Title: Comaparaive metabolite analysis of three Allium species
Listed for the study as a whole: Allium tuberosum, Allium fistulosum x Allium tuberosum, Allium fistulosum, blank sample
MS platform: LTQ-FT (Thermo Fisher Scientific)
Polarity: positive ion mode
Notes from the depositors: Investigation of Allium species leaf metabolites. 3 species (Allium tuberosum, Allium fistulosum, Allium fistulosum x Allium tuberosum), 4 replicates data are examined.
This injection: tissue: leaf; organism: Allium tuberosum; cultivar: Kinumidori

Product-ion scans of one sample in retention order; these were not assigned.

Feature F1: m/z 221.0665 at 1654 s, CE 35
[(134.837, 6), (145.077, 8), (147.182, 25), (149.031, 51), (164.977, 13), (175.083, 100), (177.042, 93), (179.134, 15), (180.067, 12), (189.959, 8), (191.110, 11), (193.033, 100), (195.126, 6), (200.087, 23), (203.139, 76), (205.102, 19), (206.154, 32), (208.960, 9)]

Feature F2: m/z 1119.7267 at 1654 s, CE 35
[(351.866, 11), (478.701, 10), (527.955, 49), (583.803, 61), (666.916, 13), (835.343, 17), (837.396, 31), (870.512, 19), (875.441, 10), (925.471, 16), (935.343, 24), (957.482, 9), (996.354, 8), (1003.156, 49), (1022.335, 66), (1029.737, 46), (1057.630, 100), (1058.640, 21)]

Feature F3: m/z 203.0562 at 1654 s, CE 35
[(95.072, 22), (105.046, 18), (107.079, 12), (131.022, 12), (140.001, 22), (147.111, 37), (157.122, 54), (159.016, 32), (161.128, 21), (168.793, 12), (170.060, 15), (173.202, 11), (175.134, 100), (176.050, 21), (176.973, 14), (185.161, 50), (194.777, 10), (199.056, 18)]

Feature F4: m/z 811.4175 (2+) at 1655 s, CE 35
[(666.065, 10), (680.133, 52), (681.126, 9), (722.614, 14), (727.806, 4), (736.557, 100), (737.561, 24), (788.160, 19), (789.018, 7), (793.203, 8), (801.794, 5), (994.532, 5), (1065.520, 8), (1066.514, 4), (1164.573, 14), (1165.572, 11), (1221.560, 5), (1222.611, 4)]

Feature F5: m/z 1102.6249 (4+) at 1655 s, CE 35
[(666.425, 22), (822.736, 36), (971.278, 19), (980.726, 19), (1020.201, 22), (1057.828, 49), (1076.931, 47), (1137.551, 53), (1166.655, 30), (1172.664, 49), (1190.288, 50), (1196.486, 20), (1234.350, 28), (1240.048, 49), (1282.855, 80), (1331.791, 56), (1369.407, 100), (1412.185, 82)]

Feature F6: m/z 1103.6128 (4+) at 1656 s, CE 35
[(980.504, 22), (981.602, 17), (1020.570, 25), (1057.786, 19), (1058.510, 37), (1077.281, 25), (1137.626, 25), (1138.270, 32), (1143.895, 17), (1173.108, 45), (1190.935, 46), (1196.708, 21), (1234.514, 27), (1240.562, 47), (1283.373, 85), (1332.311, 48), (1369.945, 100), (1412.607, 73)]

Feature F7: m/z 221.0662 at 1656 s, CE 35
[(111.096, 5), (137.175, 8), (147.040, 12), (149.195, 36), (175.158, 67), (177.045, 94), (179.114, 23), (179.962, 15), (184.859, 5), (189.194, 4), (190.065, 10), (193.139, 100), (199.923, 30), (203.152, 55), (204.239, 16), (205.909, 12), (212.152, 9), (221.063, 3)]

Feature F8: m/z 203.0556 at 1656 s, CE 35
[(81.040, 13), (124.876, 28), (127.892, 23), (133.010, 25), (142.096, 60), (143.040, 39), (145.181, 14), (147.138, 59), (150.871, 15), (157.108, 41), (159.101, 49), (160.153, 53), (161.099, 78), (174.849, 100), (175.877, 31), (186.050, 27), (190.917, 14), (192.877, 48)]

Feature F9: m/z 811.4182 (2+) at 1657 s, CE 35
[(666.055, 21), (680.080, 84), (681.130, 15), (722.687, 22), (727.785, 8), (736.296, 94), (737.038, 100), (737.889, 8), (788.088, 33), (788.913, 8), (793.222, 14), (794.137, 8), (801.739, 8), (1065.466, 10), (1164.583, 28), (1165.580, 16), (1221.628, 8), (1222.696, 7)]

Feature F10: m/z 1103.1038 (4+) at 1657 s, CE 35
[(666.331, 18), (822.635, 29), (893.633, 16), (971.080, 25), (980.515, 32), (981.450, 20), (1057.882, 58), (1076.956, 41), (1137.561, 57), (1172.568, 57), (1190.339, 52), (1196.663, 23), (1233.971, 38), (1240.106, 49), (1282.900, 100), (1331.735, 68), (1369.535, 90), (1412.361, 66)]

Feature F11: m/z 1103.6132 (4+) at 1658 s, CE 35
[(823.507, 21), (971.429, 20), (980.490, 23), (1020.867, 25), (1058.209, 55), (1077.260, 33), (1137.883, 48), (1167.003, 20), (1173.245, 51), (1190.334, 24), (1190.937, 40), (1196.699, 21), (1234.200, 40), (1240.332, 62), (1283.130, 93), (1332.068, 42), (1369.872, 100), (1412.613, 76)]

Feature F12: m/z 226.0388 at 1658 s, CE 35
[(208.146, 6), (209.169, 15), (210.083, 100), (212.018, 7)]

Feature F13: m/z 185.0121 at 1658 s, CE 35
[(70.980, 3), (94.989, 4), (111.032, 6), (112.888, 6), (121.136, 3), (123.069, 7), (129.058, 3), (139.163, 7), (140.183, 4), (140.994, 60), (143.134, 11), (143.935, 100), (149.087, 5), (156.008, 7), (157.082, 10), (164.135, 7), (166.076, 2), (167.102, 15)]

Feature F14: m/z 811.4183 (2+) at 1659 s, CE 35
[(666.105, 13), (679.779, 27), (680.557, 29), (722.706, 13), (736.633, 100), (737.568, 15), (787.866, 8), (788.500, 12), (793.089, 6), (794.011, 5), (802.047, 4), (994.456, 4), (1065.532, 7), (1066.590, 4), (1164.542, 14), (1165.578, 8), (1221.572, 6), (1222.555, 4)]

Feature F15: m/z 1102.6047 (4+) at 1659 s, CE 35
[(822.715, 20), (893.458, 17), (980.464, 25), (981.525, 13), (1020.414, 29), (1058.276, 29), (1077.234, 20), (1137.779, 36), (1166.910, 19), (1172.835, 64), (1190.621, 56), (1234.066, 31), (1234.770, 18), (1240.194, 50), (1282.900, 85), (1332.058, 51), (1369.732, 100), (1412.395, 48)]

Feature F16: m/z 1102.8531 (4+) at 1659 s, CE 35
[(665.321, 41), (666.227, 39), (822.577, 25), (980.523, 35), (1020.149, 29), (1057.902, 76), (1076.664, 45), (1084.641, 28), (1166.535, 27), (1172.614, 68), (1190.183, 75), (1233.730, 28), (1234.403, 19), (1239.987, 38), (1282.620, 92), (1331.595, 51), (1369.398, 100), (1412.069, 73)]

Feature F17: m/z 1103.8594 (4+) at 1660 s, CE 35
[(823.475, 20), (980.456, 23), (1020.407, 17), (1057.822, 20), (1058.562, 45), (1077.499, 34), (1138.104, 44), (1172.699, 35), (1173.385, 45), (1190.879, 54), (1196.476, 16), (1234.891, 25), (1240.655, 46), (1283.356, 100), (1332.378, 63), (1369.518, 17), (1370.217, 96), (1412.941, 64)]

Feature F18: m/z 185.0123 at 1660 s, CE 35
[(71.104, 4), (94.977, 2), (111.036, 8), (112.977, 5), (122.870, 7), (129.109, 4), (138.182, 5), (139.081, 7), (140.104, 5), (140.990, 57), (143.989, 100), (149.041, 5), (156.025, 8), (157.111, 13), (163.985, 9), (167.158, 15), (176.896, 13)]

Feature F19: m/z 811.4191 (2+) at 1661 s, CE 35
[(666.057, 11), (679.849, 30), (680.548, 26), (722.611, 15), (727.677, 5), (736.578, 100), (737.511, 18), (787.846, 8), (788.639, 12), (793.275, 5), (794.106, 5), (801.709, 9), (1065.535, 8), (1164.513, 17), (1165.550, 11), (1166.551, 5), (1221.614, 7), (1222.635, 5)]

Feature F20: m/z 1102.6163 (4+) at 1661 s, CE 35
[(823.208, 13), (893.443, 13), (980.550, 30), (1020.266, 29), (1058.051, 65), (1077.052, 33), (1137.688, 44), (1166.564, 19), (1172.663, 73), (1190.418, 51), (1196.418, 23), (1233.955, 37), (1234.819, 19), (1240.231, 52), (1282.820, 85), (1331.826, 82), (1369.566, 100), (1412.226, 75)]

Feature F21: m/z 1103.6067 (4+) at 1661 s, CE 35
[(823.374, 26), (980.456, 26), (981.515, 17), (1020.459, 23), (1058.204, 73), (1077.485, 20), (1137.982, 32), (1144.074, 18), (1173.093, 59), (1190.426, 25), (1191.070, 35), (1196.656, 25), (1234.884, 31), (1240.320, 54), (1283.195, 83), (1332.282, 65), (1369.931, 100), (1412.737, 65)]

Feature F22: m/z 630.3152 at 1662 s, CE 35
[(450.327, 27), (494.160, 100), (586.322, 3)]

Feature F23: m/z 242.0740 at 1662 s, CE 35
[(149.008, 32), (157.036, 36), (168.108, 26), (179.169, 33), (196.214, 30), (198.049, 27), (200.944, 100), (204.040, 89), (206.112, 66), (212.091, 37), (214.190, 37), (219.048, 34), (219.767, 43), (224.265, 94), (225.208, 31), (226.153, 51), (233.138, 30), (234.107, 89)]

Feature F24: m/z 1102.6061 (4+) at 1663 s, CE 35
[(823.147, 31), (980.477, 36), (1020.323, 20), (1057.847, 41), (1077.089, 26), (1137.383, 18), (1138.018, 25), (1143.516, 16), (1166.725, 19), (1172.875, 53), (1190.378, 41), (1196.423, 29), (1233.940, 28), (1240.108, 49), (1282.851, 84), (1332.013, 53), (1369.535, 100), (1412.286, 85)]

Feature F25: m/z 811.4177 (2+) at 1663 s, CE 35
[(666.123, 11), (679.801, 23), (680.501, 27), (722.624, 13), (727.679, 4), (736.568, 100), (737.527, 20), (788.103, 15), (789.182, 5), (793.482, 10), (801.815, 8), (994.435, 4), (1065.489, 7), (1066.477, 4), (1164.532, 19), (1165.553, 9), (1221.506, 7), (1222.629, 3)]

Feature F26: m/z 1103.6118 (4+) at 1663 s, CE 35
[(971.523, 16), (980.499, 19), (981.499, 17), (1020.165, 20), (1058.131, 58), (1077.464, 43), (1138.084, 55), (1173.096, 64), (1190.652, 69), (1197.064, 23), (1234.667, 39), (1240.240, 47), (1240.879, 20), (1283.270, 100), (1332.349, 58), (1369.423, 14), (1370.111, 94), (1412.631, 94)]

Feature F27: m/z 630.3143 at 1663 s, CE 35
[(450.218, 27), (494.146, 100), (586.312, 3)]

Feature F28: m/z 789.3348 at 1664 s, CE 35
[(634.255, 5), (666.228, 34), (739.308, 5), (757.239, 100), (771.363, 3)]

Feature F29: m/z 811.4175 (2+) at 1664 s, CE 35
[(666.083, 13), (679.816, 26), (680.424, 24), (681.058, 8), (722.453, 9), (723.139, 7), (728.131, 5), (736.570, 100), (737.593, 19), (788.147, 18), (793.184, 10), (794.067, 5), (1065.507, 7), (1066.519, 6), (1164.567, 17), (1165.528, 12), (1221.529, 8), (1222.527, 5)]

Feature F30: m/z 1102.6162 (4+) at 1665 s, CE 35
[(893.408, 22), (971.214, 20), (980.483, 33), (1020.177, 19), (1057.992, 69), (1077.225, 25), (1137.627, 32), (1143.870, 16), (1166.778, 19), (1172.782, 69), (1190.487, 42), (1196.255, 25), (1234.022, 33), (1239.962, 55), (1282.934, 77), (1331.900, 51), (1369.555, 100), (1412.240, 95)]

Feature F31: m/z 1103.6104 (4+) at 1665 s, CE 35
[(823.288, 16), (980.395, 14), (981.491, 22), (1020.429, 27), (1058.183, 46), (1077.587, 22), (1137.982, 49), (1166.983, 24), (1173.091, 67), (1190.677, 49), (1196.771, 19), (1234.067, 19), (1234.933, 17), (1240.632, 46), (1283.311, 80), (1332.105, 40), (1369.972, 100), (1412.705, 56)]

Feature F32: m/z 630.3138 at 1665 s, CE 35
[(450.208, 29), (494.186, 100), (586.241, 3)]

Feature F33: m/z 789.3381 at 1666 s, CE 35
[(634.175, 5), (666.187, 33), (739.368, 6), (757.289, 100), (771.308, 4)]

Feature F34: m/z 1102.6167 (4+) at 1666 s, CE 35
[(822.602, 24), (893.382, 12), (971.136, 10), (980.380, 19), (1020.467, 16), (1057.969, 45), (1076.836, 29), (1137.620, 33), (1166.589, 14), (1172.720, 38), (1190.335, 48), (1196.577, 26), (1233.937, 25), (1240.126, 42), (1282.758, 70), (1331.852, 48), (1369.523, 100), (1412.307, 47)]

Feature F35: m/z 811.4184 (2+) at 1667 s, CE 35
[(666.088, 15), (679.889, 29), (680.543, 28), (722.621, 12), (727.718, 4), (736.586, 100), (737.492, 18), (788.136, 18), (789.076, 5), (793.159, 7), (794.099, 4), (801.760, 6), (1065.500, 7), (1066.511, 4), (1164.512, 20), (1165.520, 10), (1221.610, 6), (1222.556, 5)]

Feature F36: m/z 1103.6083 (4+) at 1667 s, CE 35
[(822.557, 18), (971.314, 18), (980.489, 22), (1020.203, 21), (1058.313, 63), (1077.098, 31), (1137.706, 34), (1138.364, 20), (1172.999, 65), (1190.859, 53), (1196.887, 32), (1234.060, 25), (1234.885, 21), (1240.567, 43), (1283.203, 100), (1332.210, 56), (1369.941, 100), (1412.741, 67)]

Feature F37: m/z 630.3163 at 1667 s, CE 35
[(450.182, 29), (494.182, 100), (586.247, 4)]

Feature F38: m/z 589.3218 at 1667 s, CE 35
[(369.992, 23), (423.014, 22), (432.243, 16), (450.157, 17), (451.310, 19), (484.914, 14), (503.290, 17), (527.232, 16), (528.701, 18), (535.762, 15), (543.248, 17), (544.324, 39), (545.138, 72), (548.318, 15), (558.872, 30), (571.053, 100), (573.019, 27), (575.096, 60)]

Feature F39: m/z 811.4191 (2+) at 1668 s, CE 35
[(666.092, 11), (679.857, 31), (680.567, 30), (722.328, 8), (723.117, 8), (727.634, 4), (736.582, 100), (737.518, 19), (788.194, 22), (789.122, 5), (793.544, 8), (801.685, 5), (1065.559, 8), (1066.476, 5), (1164.510, 18), (1165.535, 10), (1221.564, 7), (1222.598, 5)]

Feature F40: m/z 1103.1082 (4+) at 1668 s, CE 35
[(822.464, 13), (893.412, 12), (971.300, 17), (980.399, 23), (1020.165, 19), (1057.915, 33), (1077.027, 20), (1137.910, 35), (1172.730, 55), (1190.378, 60), (1196.404, 21), (1233.950, 25), (1234.719, 14), (1240.100, 36), (1282.812, 100), (1331.956, 46), (1369.678, 63), (1412.282, 56)]

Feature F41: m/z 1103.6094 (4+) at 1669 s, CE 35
[(893.425, 16), (980.471, 25), (1020.290, 26), (1058.354, 55), (1077.305, 43), (1138.004, 42), (1144.104, 17), (1167.173, 18), (1172.754, 29), (1173.370, 26), (1190.917, 51), (1196.819, 29), (1234.461, 36), (1240.436, 68), (1283.075, 99), (1332.224, 58), (1370.097, 100), (1412.660, 62)]

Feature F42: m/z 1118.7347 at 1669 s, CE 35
[(609.158, 31), (648.511, 18), (663.390, 16), (757.715, 22), (825.642, 24), (843.304, 13), (903.418, 21), (920.054, 21), (939.215, 18), (982.393, 23), (988.909, 41), (1006.966, 41), (1070.220, 29), (1073.515, 14), (1083.076, 21), (1084.932, 100), (1087.129, 42), (1099.900, 12)]

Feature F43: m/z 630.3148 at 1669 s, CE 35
[(450.239, 31), (494.151, 100), (586.276, 4)]

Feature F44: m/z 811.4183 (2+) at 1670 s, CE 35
[(666.160, 10), (679.861, 30), (680.535, 30), (722.380, 7), (723.078, 9), (727.663, 5), (736.582, 100), (737.535, 26), (788.110, 21), (789.016, 5), (793.219, 9), (794.099, 4), (801.880, 5), (1065.553, 9), (1164.541, 20), (1165.590, 10), (1221.586, 6), (1222.501, 5)]

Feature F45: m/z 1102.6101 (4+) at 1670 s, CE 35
[(971.185, 20), (980.518, 33), (1020.188, 34), (1057.737, 42), (1058.342, 28), (1077.003, 22), (1137.552, 34), (1143.609, 25), (1166.568, 16), (1172.671, 62), (1190.452, 41), (1196.390, 23), (1233.949, 34), (1240.130, 49), (1282.812, 100), (1331.817, 62), (1369.550, 88), (1412.208, 72)]

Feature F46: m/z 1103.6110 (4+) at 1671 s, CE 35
[(823.579, 18), (980.474, 18), (1020.328, 25), (1058.295, 55), (1077.016, 20), (1077.643, 20), (1137.866, 44), (1173.077, 38), (1190.421, 32), (1191.092, 25), (1196.769, 24), (1234.905, 24), (1240.306, 47), (1283.271, 100), (1332.436, 45), (1369.817, 85), (1370.440, 23), (1412.724, 81)]

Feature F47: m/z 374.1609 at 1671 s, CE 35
[(145.040, 17), (177.072, 100), (223.991, 3)]

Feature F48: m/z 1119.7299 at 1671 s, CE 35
[(803.740, 17), (823.664, 42), (826.766, 27), (893.610, 18), (925.289, 10), (935.176, 38), (939.500, 11), (989.397, 31), (995.104, 17), (997.861, 17), (1074.705, 38), (1083.417, 36), (1087.731, 25), (1096.479, 84), (1097.560, 33), (1098.373, 100), (1102.378, 35), (1103.268, 28)]

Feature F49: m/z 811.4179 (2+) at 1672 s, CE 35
[(666.104, 12), (667.038, 5), (679.803, 23), (680.510, 32), (722.651, 14), (736.615, 100), (737.474, 22), (787.867, 11), (788.671, 12), (793.186, 7), (794.056, 7), (801.673, 4), (1065.453, 7), (1066.490, 4), (1164.563, 16), (1165.689, 10), (1221.585, 6), (1222.538, 6)]

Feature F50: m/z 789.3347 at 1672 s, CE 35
[(634.217, 6), (666.155, 12), (739.333, 4), (757.266, 100)]

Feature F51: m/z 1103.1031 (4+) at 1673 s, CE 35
[(563.397, 19), (666.327, 19), (822.719, 40), (893.361, 28), (980.507, 39), (1020.163, 28), (1057.761, 52), (1076.834, 27), (1137.631, 55), (1172.696, 78), (1190.229, 65), (1234.024, 52), (1239.781, 54), (1282.714, 100), (1331.717, 69), (1369.199, 67), (1369.844, 54), (1412.100, 98)]

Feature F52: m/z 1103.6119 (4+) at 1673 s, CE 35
[(823.300, 16), (971.403, 18), (980.497, 27), (981.537, 19), (1020.349, 23), (1058.334, 29), (1077.078, 33), (1077.687, 13), (1137.986, 47), (1172.965, 66), (1190.618, 44), (1234.095, 27), (1234.882, 20), (1240.539, 82), (1283.339, 100), (1332.045, 38), (1369.969, 77), (1412.749, 61)]

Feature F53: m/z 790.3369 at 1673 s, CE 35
[(634.181, 4), (666.283, 12), (667.298, 4), (739.265, 4), (757.253, 100), (758.235, 27)]

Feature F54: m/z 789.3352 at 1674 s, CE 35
[(634.182, 5), (666.258, 11), (739.413, 4), (757.258, 100)]

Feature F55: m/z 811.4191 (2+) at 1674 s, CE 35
[(665.780, 9), (666.549, 7), (680.096, 48), (681.108, 9), (722.625, 12), (727.765, 4), (736.611, 100), (737.513, 19), (788.094, 19), (793.596, 7), (801.682, 5), (994.465, 5), (1065.556, 5), (1066.493, 4), (1164.534, 17), (1165.562, 10), (1221.564, 7), (1222.622, 5)]

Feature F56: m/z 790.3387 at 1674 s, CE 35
[(634.223, 5), (635.291, 2), (666.201, 12), (667.185, 5), (739.303, 4), (740.400, 3), (757.277, 100), (758.269, 42)]

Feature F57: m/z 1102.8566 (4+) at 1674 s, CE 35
[(665.482, 18), (666.432, 22), (822.870, 28), (980.482, 28), (1020.236, 44), (1057.817, 59), (1076.949, 26), (1137.644, 35), (1166.646, 25), (1172.622, 62), (1190.202, 55), (1196.382, 17), (1234.071, 42), (1240.105, 37), (1282.703, 100), (1331.712, 51), (1369.532, 77), (1412.203, 71)]

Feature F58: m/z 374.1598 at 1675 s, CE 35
[(145.036, 11), (177.076, 100)]

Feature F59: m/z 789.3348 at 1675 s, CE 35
[(634.278, 5), (666.189, 10), (739.276, 4), (757.222, 100)]

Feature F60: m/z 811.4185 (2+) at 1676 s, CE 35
[(666.106, 12), (680.076, 55), (680.995, 13), (722.618, 16), (727.629, 6), (736.583, 100), (737.491, 22), (788.189, 18), (793.201, 8), (794.122, 5), (801.730, 7), (994.458, 4), (1065.479, 7), (1066.529, 4), (1164.547, 17), (1165.506, 13), (1221.517, 7), (1222.512, 5)]

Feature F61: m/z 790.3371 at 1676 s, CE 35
[(634.269, 5), (666.201, 13), (667.176, 4), (739.290, 4), (740.402, 2), (757.295, 100), (758.328, 37)]

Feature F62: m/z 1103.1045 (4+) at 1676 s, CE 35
[(665.302, 25), (666.341, 27), (822.523, 20), (980.560, 27), (1020.217, 27), (1057.735, 66), (1076.945, 29), (1137.693, 39), (1172.353, 22), (1172.957, 37), (1190.224, 60), (1196.343, 27), (1233.846, 39), (1239.954, 55), (1282.590, 100), (1331.868, 52), (1369.332, 94), (1412.221, 50)]

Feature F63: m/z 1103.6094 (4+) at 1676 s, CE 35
[(822.628, 24), (980.464, 22), (1020.807, 19), (1058.237, 77), (1076.761, 24), (1138.040, 48), (1167.129, 18), (1173.213, 46), (1190.155, 21), (1190.790, 58), (1196.443, 32), (1234.020, 24), (1234.794, 18), (1240.356, 55), (1282.967, 91), (1332.247, 47), (1369.839, 100), (1412.605, 65)]

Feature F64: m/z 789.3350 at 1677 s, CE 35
[(634.286, 6), (666.190, 11), (739.339, 5), (757.210, 100)]

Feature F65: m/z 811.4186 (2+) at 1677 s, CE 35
[(666.077, 22), (680.134, 82), (681.106, 14), (722.641, 19), (727.740, 8), (736.339, 100), (737.053, 88), (787.849, 16), (788.594, 21), (793.172, 12), (802.087, 8), (994.562, 8), (1065.439, 13), (1066.500, 8), (1164.604, 25), (1165.576, 14), (1221.599, 11), (1222.677, 7)]

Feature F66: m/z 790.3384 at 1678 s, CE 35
[(634.259, 5), (666.225, 12), (667.259, 4), (739.277, 4), (740.370, 2), (757.313, 100), (758.230, 34)]

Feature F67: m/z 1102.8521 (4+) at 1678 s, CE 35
[(665.339, 35), (666.458, 44), (822.699, 24), (980.462, 32), (1020.031, 32), (1057.827, 68), (1076.868, 41), (1137.595, 38), (1166.446, 33), (1172.514, 66), (1190.294, 66), (1196.246, 21), (1233.944, 30), (1239.981, 52), (1282.736, 98), (1331.742, 83), (1369.423, 100), (1412.052, 76)]

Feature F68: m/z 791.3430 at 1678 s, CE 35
[(622.087, 2), (635.339, 3), (636.275, 4), (667.191, 9), (668.213, 11), (740.310, 2), (741.355, 4), (757.498, 5), (758.295, 56), (759.272, 100)]

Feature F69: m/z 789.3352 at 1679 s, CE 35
[(634.305, 4), (666.178, 11), (739.251, 4), (757.210, 100)]

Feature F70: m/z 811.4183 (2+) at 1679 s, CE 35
[(666.066, 19), (680.097, 76), (681.076, 11), (722.406, 10), (723.024, 10), (727.631, 6), (736.319, 91), (737.062, 100), (787.843, 14), (788.610, 16), (793.190, 12), (794.062, 7), (801.737, 11), (994.444, 8), (1065.492, 11), (1164.600, 25), (1165.561, 15), (1221.618, 10)]

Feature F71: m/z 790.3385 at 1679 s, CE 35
[(634.250, 5), (666.219, 13), (667.236, 5), (739.309, 3), (740.384, 3), (757.271, 100), (758.259, 48)]

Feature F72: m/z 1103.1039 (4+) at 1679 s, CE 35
[(665.295, 54), (666.339, 72), (822.507, 23), (893.456, 30), (980.525, 41), (1057.775, 59), (1076.794, 40), (1084.609, 28), (1137.506, 64), (1172.427, 48), (1190.320, 69), (1233.952, 49), (1239.846, 57), (1282.467, 58), (1283.068, 34), (1331.687, 74), (1369.387, 100), (1412.271, 60)]

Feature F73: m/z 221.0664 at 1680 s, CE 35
[(94.989, 6), (114.026, 7), (144.060, 15), (147.150, 30), (149.151, 18), (151.003, 8), (161.105, 29), (164.976, 6), (174.933, 68), (177.076, 100), (179.209, 9), (180.097, 18), (190.100, 16), (193.172, 79), (194.946, 12), (200.036, 19), (203.218, 74), (205.136, 16)]

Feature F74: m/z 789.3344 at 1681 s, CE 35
[(634.203, 5), (666.169, 11), (739.320, 4), (757.253, 100)]
